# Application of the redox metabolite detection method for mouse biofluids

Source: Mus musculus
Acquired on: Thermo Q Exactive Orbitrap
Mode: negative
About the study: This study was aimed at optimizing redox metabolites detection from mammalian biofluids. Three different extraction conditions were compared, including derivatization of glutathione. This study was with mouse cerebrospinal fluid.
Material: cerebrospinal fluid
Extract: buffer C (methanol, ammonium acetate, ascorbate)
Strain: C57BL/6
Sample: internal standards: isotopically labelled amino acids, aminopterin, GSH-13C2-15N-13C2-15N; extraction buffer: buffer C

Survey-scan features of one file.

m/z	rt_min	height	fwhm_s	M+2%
350.074	9.67	3.5e4	12	-
146.046	9.67	1.8e5	17	-
96.977	9.67	9.0e4	12	-
130.051	9.67	8.1e4	17	-
361.100	9.67	7.6e4	18	-
166.054	9.67	7.3e4	51	-
122.968	9.67	4.5e4	23	-
108.042	9.67	3.5e4	15	-
240.059	9.67	2.2e4	8	-
128.997	9.67	2.1e4	9	-
104.035	9.70	1.1e5	15	-
114.020	9.70	5.0e4	81	-
302.052	9.70	3.3e4	27	-
107.067	9.70	3.1e4	11	-
225.052	9.70	3.0e4	5	-
174.962	9.70	2.5e4	8	-
196.023	9.70	2.3e4	11	-
168.028	9.70	2.2e4	9	-
349.030	9.70	2.2e4	11	-
459.327	9.70	2.1e4	6	-
131.071	9.70	2.1e4	11	-
113.036	9.70	2.0e4	12	-
366.068	9.72	9.1e4	21	-
294.083	9.72	8.1e4	18	-
332.062	9.72	2.7e4	5	-
175.044	9.72	7.3e4	11	-
169.087	9.72	4.2e4	67	-
103.040	9.72	4.0e4	172	-
134.049	9.72	3.1e4	6	-
174.013	9.72	2.8e4	43	-
97.029	9.72	2.7e4	15	-
283.055	9.72	2.5e4	10	-
175.049	9.72	2.3e4	6	-
233.191	9.72	2.3e4	8	-
199.134	9.72	2.0e4	17	-
139.015	9.72	1.9e4	9	-
156.943	9.75	6.6e4	26	-
380.048	9.75	4.1e4	20	-
154.947	9.75	3.5e4	24	-
93.019	9.75	3.3e4	6	-
137.024	9.75	3.3e4	44	-
162.960	9.75	2.9e4	18	-
187.061	9.75	2.7e4	20	-
345.058	9.75	2.4e4	10	-
411.016	9.75	2.3e4	24	-
258.921	9.75	2.1e4	11	-
134.046	9.77	4.0e4	14	-
214.049	9.77	3.5e4	14	-
198.954	9.77	3.1e4	23	-
116.080	9.77	2.9e4	38	-
188.939	9.77	2.7e4	18	-
157.014	9.77	2.4e4	6	-
234.158	9.77	2.4e4	14	-
435.078	9.80	6.2e4	19	-
175.035	9.80	4.8e4	8	-
162.041	9.80	2.5e4	15	-
250.948	9.80	2.1e4	7	-
228.932	9.80	1.9e4	12	-
319.079	9.82	1.5e5	28	-
175.033	9.82	1.3e5	15	-
159.023	9.82	3.5e4	12	-
191.028	9.82	3.0e4	6	-
201.052	9.82	2.2e4	17	-
227.129	9.82	2.1e4	23	-
318.966	9.82	2.0e4	12	-
280.236	9.82	2.0e4	11	-
127.051	9.82	2.0e4	22	-
394.966	9.85	6.0e4	6	-
273.073	9.85	4.7e4	23	-
74.994	9.85	3.6e4	43	-
178.095	9.85	3.6e4	36	-
409.008	9.85	2.9e4	13	-
198.990	9.85	2.9e4	18	-
193.062	9.85	2.5e4	17	-
165.997	9.85	2.2e4	16	-
225.186	9.85	2.2e4	9	-
131.083	9.87	8.5e4	17	-
118.051	9.87	4.9e4	17	-
112.999	9.87	2.6e4	35	-
143.035	9.87	2.2e4	28	-
265.164	9.87	1.9e4	12	-
132.030	9.90	1.1e5	14	-
305.052	9.90	4.3e4	14	-
247.094	9.90	4.3e4	12	-
252.994	9.90	4.2e4	17	-
116.960	9.90	3.3e4	36	-
259.057	9.90	2.8e4	12	-
335.043	9.90	2.8e4	3	-
151.077	9.90	2.5e4	20	-
453.100	9.90	2.5e4	12	-
153.092	9.90	2.4e4	23	-
111.045	9.90	2.2e4	20	-
125.061	9.90	2.0e4	22	-
376.041	9.92	3.1e4	8	-
388.972	9.92	2.9e4	19	-
96.977	9.92	1.1e5	21	-
174.089	9.92	7.5e4	14	-
338.073	9.92	7.4e4	23	-
374.042	9.92	6.7e4	21	-
164.981	9.92	4.2e4	49	-
165.067	9.92	2.8e4	6	-
105.936	9.92	2.4e4	10	-
277.145	9.92	2.4e4	9	-
320.082	9.92	2.2e4	27	-
139.076	9.92	2.1e4	20	-
103.999	9.92	2.0e4	18	-
171.007	9.95	1.8e5	15	-
127.999	9.95	1.3e5	55	-
191.011	9.95	5.7e4	9	-
220.147	9.95	4.6e4	11	-
127.076	9.95	3.8e4	83	-
212.002	9.95	3.3e4	27	-
97.030	9.95	2.4e4	16	-
211.134	9.95	2.2e4	26	-
142.051	9.95	2.1e4	13	-
88.004	9.97	1.4e5	243	-
213.002	9.97	1.3e5	52	-
91.040	9.97	2.9e4	22	-
186.038	9.97	2.8e4	10	-
292.087	9.97	2.6e4	12	-
274.057	9.97	2.1e4	15	-
234.984	9.97	2.1e4	12	-
189.052	10.00	5.7e4	32	-
168.013	10.00	5.1e4	133	-
159.066	10.00	3.3e4	19	-
125.024	10.00	2.8e4	31	-
108.045	10.00	2.3e4	11	-
300.036	10.00	2.2e4	17	-
328.951	10.00	2.1e4	36	-
94.030	10.00	2.1e4	23	-
182.964	10.00	2.1e4	8	-
142.015	10.00	2.0e4	10	-
290.099	10.00	1.9e4	21	-
336.105	10.02	3.5e4	28	-
80.965	10.04	1.6e5	410	-
239.115	10.04	1.2e5	13	-
191.010	10.04	8.0e4	9	-
427.011	10.04	4.8e4	22	-
96.985	10.04	4.0e4	22	-
381.079	10.04	2.9e4	9	-
92.025	10.04	2.9e4	17	-
249.171	10.04	2.1e4	10	-
186.956	10.04	1.9e4	11	-
306.969	10.07	8.9e4	28	-
366.990	10.07	7.2e4	28	-
365.011	10.07	6.2e4	24	-
246.977	10.07	5.7e4	30	-
343.017	10.07	3.8e4	21	-
165.060	10.07	3.8e4	24	-
134.047	10.07	3.6e4	21	-
318.047	10.07	2.8e4	7	-
245.007	10.07	2.6e4	20	-
90.028	10.07	2.2e4	25	-
377.004	10.07	1.9e4	24	-
443.015	10.11	1.2e5	11	-
304.989	10.11	1.2e5	28	-
294.994	10.11	1.2e5	35	-
112.012	10.11	1.1e5	29	-
299.038	10.11	1.0e5	23	-
142.999	10.11	9.1e4	27	-
637.051	10.11	8.3e4	23	-
263.017	10.11	7.9e4	25	-
381.049	10.11	6.8e4	9	-
210.029	10.11	6.6e4	13	-
363.038	10.11	6.4e4	10	-
317.049	10.11	5.5e4	24	-
313.004	10.11	5.0e4	12	-
227.072	10.11	4.2e4	13	-
191.031	10.11	3.6e4	15	-
360.973	10.11	3.6e4	9	-
293.997	10.11	3.5e4	11	-
366.978	10.11	3.2e4	17	-
183.103	10.11	3.1e4	61	-
364.070	10.11	3.0e4	11	-
439.014	10.11	3.0e4	19	-
301.068	10.11	3.0e4	7	-
199.098	10.11	2.9e4	18	-
322.933	10.11	2.8e4	7	-
298.972	10.11	2.6e4	16	-
355.052	10.11	2.5e4	8	-
111.045	10.11	2.5e4	35	-
286.978	10.11	2.4e4	23	-
157.051	10.11	2.4e4	15	-
599.020	10.11	2.3e4	13	-
471.026	10.11	2.2e4	21	-
213.150	10.11	2.1e4	10	-
457.024	10.11	2.0e4	9	-
275.041	10.11	2.0e4	15	-
245.078	10.11	2.0e4	15	-
502.980	10.13	1.2e5	17	4
393.049	10.13	1.0e5	18	-
379.050	10.13	3.5e4	24	-
505.031	10.13	3.4e4	19	-
372.971	10.13	3.3e4	32	-
398.058	10.13	2.2e4	40	-
425.003	10.14	1.9e5	19	15
218.031	10.14	1.6e5	57	-
251.017	10.14	1.6e5	27	-
301.018	10.14	1.1e5	23	-
358.993	10.14	8.8e4	24	-
318.094	10.14	8.4e4	14	-
103.004	10.14	8.4e4	75	-
619.040	10.14	8.4e4	23	-
386.066	10.14	8.3e4	19	-
217.016	10.14	8.2e4	20	-
520.991	10.14	6.6e4	14	-
86.033	10.14	4.6e4	21	-
487.021	10.14	4.6e4	20	-
655.061	10.14	4.2e4	14	-
337.042	10.14	4.1e4	38	-
74.025	10.14	3.6e4	21	-
153.031	10.14	3.6e4	39	-
231.000	10.14	3.1e4	25	-
312.172	10.14	3.0e4	8	-
305.213	10.14	2.8e4	14	-
250.986	10.14	2.7e4	9	-
392.052	10.14	2.7e4	23	-
365.054	10.14	2.6e4	10	-
198.990	10.14	2.5e4	11	-
340.203	10.14	2.4e4	9	-
123.045	10.14	2.4e4	13	-
166.051	10.14	2.4e4	51	-
123.009	10.14	2.3e4	43	-
442.975	10.14	2.1e4	11	-
233.007	10.16	4.2e4	24	-
283.007	10.16	4.1e4	16	-
431.095	10.16	2.4e4	14	-
421.004	10.16	2.3e4	26	-
130.999	10.18	1.8e5	30	-
274.104	10.18	1.2e5	12	-
208.046	10.18	1.0e5	25	-
147.024	10.18	7.9e4	18	-
157.014	10.18	6.0e4	22	-
208.018	10.18	5.6e4	18	-
344.032	10.18	5.3e4	25	-
128.007	10.18	4.9e4	22	-
118.999	10.18	4.7e4	22	-
241.145	10.18	4.6e4	7	-
184.977	10.18	4.4e4	34	-
107.050	10.18	3.7e4	64	-
151.001	10.18	3.6e4	40	-
185.009	10.18	3.4e4	21	-
221.182	10.18	2.9e4	23	-
394.052	10.18	2.7e4	8	-
851.063	10.18	2.7e4	20	-
118.023	10.18	2.5e4	17	-
292.087	10.18	2.5e4	9	-
231.051	10.18	2.5e4	9	-
199.134	10.18	2.4e4	15	-
297.243	10.18	2.4e4	7	-
175.086	10.18	2.3e4	9	-
390.049	10.18	2.2e4	15	-
406.044	10.18	2.1e4	11	-
361.028	10.18	2.1e4	15	-
406.032	10.22	1.3e5	20	-
200.174	10.22	5.7e4	68	-
449.106	10.22	4.2e4	10	-
362.042	10.22	3.8e4	23	-
321.066	10.22	3.5e4	23	-
159.066	10.22	3.3e4	116	-
96.009	10.22	3.0e4	33	-
228.967	10.22	2.5e4	13	-
112.999	10.22	2.2e4	9	-
76.012	10.22	2.0e4	9	-
301.068	10.24	2.1e4	15	-
147.024	10.25	7.8e4	24	-
154.999	10.25	6.1e4	31	-
129.025	10.25	6.0e4	13	-
512.089	10.25	4.7e4	20	-
399.042	10.25	4.5e4	15	-
151.051	10.25	4.0e4	50	-
165.997	10.25	3.7e4	11	-
204.999	10.25	3.4e4	17	-
111.020	10.25	3.1e4	29	-
225.186	10.25	2.8e4	4	-
461.025	10.25	2.3e4	13	-
415.037	10.25	2.0e4	7	-
440.998	10.27	3.2e4	11	-
424.043	10.29	1.4e5	17	-
175.032	10.29	1.2e5	18	-
421.024	10.29	9.9e4	15	41
84.009	10.29	6.3e4	159	-
121.041	10.29	6.3e4	50	-
381.005	10.29	5.9e4	14	-
102.028	10.29	5.5e4	41	-
135.056	10.29	5.0e4	59	-
417.053	10.29	3.5e4	12	-
530.099	10.29	3.4e4	20	-
289.068	10.29	3.1e4	14	-
112.004	10.29	2.4e4	15	-
105.056	10.29	2.4e4	13	-
250.986	10.29	2.4e4	11	-
181.062	10.29	2.2e4	11	-
228.997	10.31	1.7e5	17	-
335.074	10.33	1.1e5	17	-
263.088	10.33	1.0e5	15	-
443.005	10.33	3.1e4	11	-
93.019	10.33	2.8e4	9	-
395.028	10.33	2.7e4	11	-
168.999	10.33	2.6e4	11	-
439.035	10.33	2.3e4	18	-
437.019	10.33	2.3e4	7	-
293.013	10.33	2.3e4	10	-
657.016	10.33	2.2e4	15	-
280.237	10.33	2.1e4	7	-
285.070	10.33	2.0e4	11	-
347.040	10.36	4.5e4	14	-
276.073	10.36	4.3e4	18	-
342.044	10.36	3.5e4	14	-
557.112	10.36	2.5e4	16	-
233.078	10.36	2.4e4	15	-
247.031	10.40	1.5e5	14	-
175.016	10.40	8.4e4	15	-
177.004	10.40	7.1e4	18	-
390.982	10.40	5.3e4	42	-
377.017	10.40	4.0e4	10	-
389.034	10.40	2.9e4	13	-
253.002	10.40	1.9e4	13	-
341.073	10.42	2.6e4	26	-
351.057	10.42	2.5e4	5	-
359.043	10.42	2.1e4	11	-
275.125	10.44	5.0e4	11	-
302.052	10.44	4.4e4	20	-
278.999	10.44	3.6e4	14	-
91.040	10.44	3.4e4	37	-
216.051	10.44	3.3e4	20	-
153.092	10.44	2.7e4	20	-
234.983	10.44	2.6e4	6	-
133.066	10.44	2.4e4	11	-
327.045	10.44	2.0e4	13	-
192.973	10.47	7.3e4	20	-
366.087	10.47	5.2e4	16	-
318.966	10.47	2.6e4	12	-
149.046	10.47	2.1e4	15	-
269.013	10.47	2.0e4	13	-
145.087	10.47	2.0e4	22	-
252.994	10.49	5.1e4	20	-
295.087	10.49	3.1e4	19	-
366.068	10.51	1.8e5	22	-
172.958	10.51	9.7e4	31	-
198.986	10.51	6.6e4	15	-
380.048	10.51	4.4e4	14	-
222.915	10.51	4.3e4	4	-
154.947	10.51	4.0e4	20	-
197.007	10.51	3.6e4	20	-
187.061	10.51	2.5e4	24	-
142.051	10.51	2.2e4	11	-
204.913	10.51	2.2e4	13	-
166.023	10.51	2.2e4	33	-
204.975	10.51	2.2e4	9	-
140.035	10.51	2.1e4	22	-
280.207	10.51	2.1e4	9	-
294.180	10.51	2.1e4	22	-
350.995	10.51	2.0e4	13	-
328.925	10.51	2.0e4	15	-
391.013	10.51	2.0e4	11	-
234.062	10.53	2.7e4	16	-
156.943	10.55	9.0e4	18	-
172.025	10.55	6.9e4	18	-
116.035	10.55	5.6e4	170	-
86.025	10.55	5.2e4	20	-
154.998	10.55	4.9e4	9	-
198.954	10.55	3.7e4	20	-
190.072	10.55	3.4e4	24	-
162.960	10.55	3.4e4	15	-
206.950	10.55	3.2e4	11	-
258.921	10.55	3.1e4	14	-
157.051	10.55	2.9e4	18	-
74.994	10.55	2.7e4	26	-
152.989	10.55	2.3e4	33	-
180.958	10.55	2.3e4	9	-
227.129	10.55	2.2e4	5	-
446.106	10.55	2.0e4	7	-
201.004	10.58	1.1e5	22	-
193.035	10.58	9.2e4	20	-
394.965	10.58	7.6e4	6	-
122.968	10.58	5.3e4	20	-
140.978	10.58	5.0e4	15	-
213.052	10.58	3.3e4	20	-
188.020	10.58	3.0e4	20	-
349.042	10.58	2.9e4	8	-
112.040	10.58	2.9e4	22	-
251.052	10.58	2.7e4	12	-
249.171	10.58	2.5e4	5	-
165.067	10.58	2.4e4	26	-
213.143	10.58	2.4e4	28	-
262.907	10.58	2.4e4	4	-
244.066	10.58	2.3e4	12	-
128.997	10.58	2.2e4	31	-
125.061	10.58	2.1e4	20	-
139.051	10.58	2.1e4	20	-
170.010	10.58	1.9e4	9	-
228.932	10.60	3.2e4	13	-
388.050	10.60	2.0e4	15	-
242.054	10.62	1.6e5	14	-
367.040	10.62	1.1e5	11	-
365.037	10.62	9.8e4	11	-
140.012	10.62	7.0e4	15	-
188.939	10.62	5.2e4	18	-
182.033	10.62	4.9e4	13	-
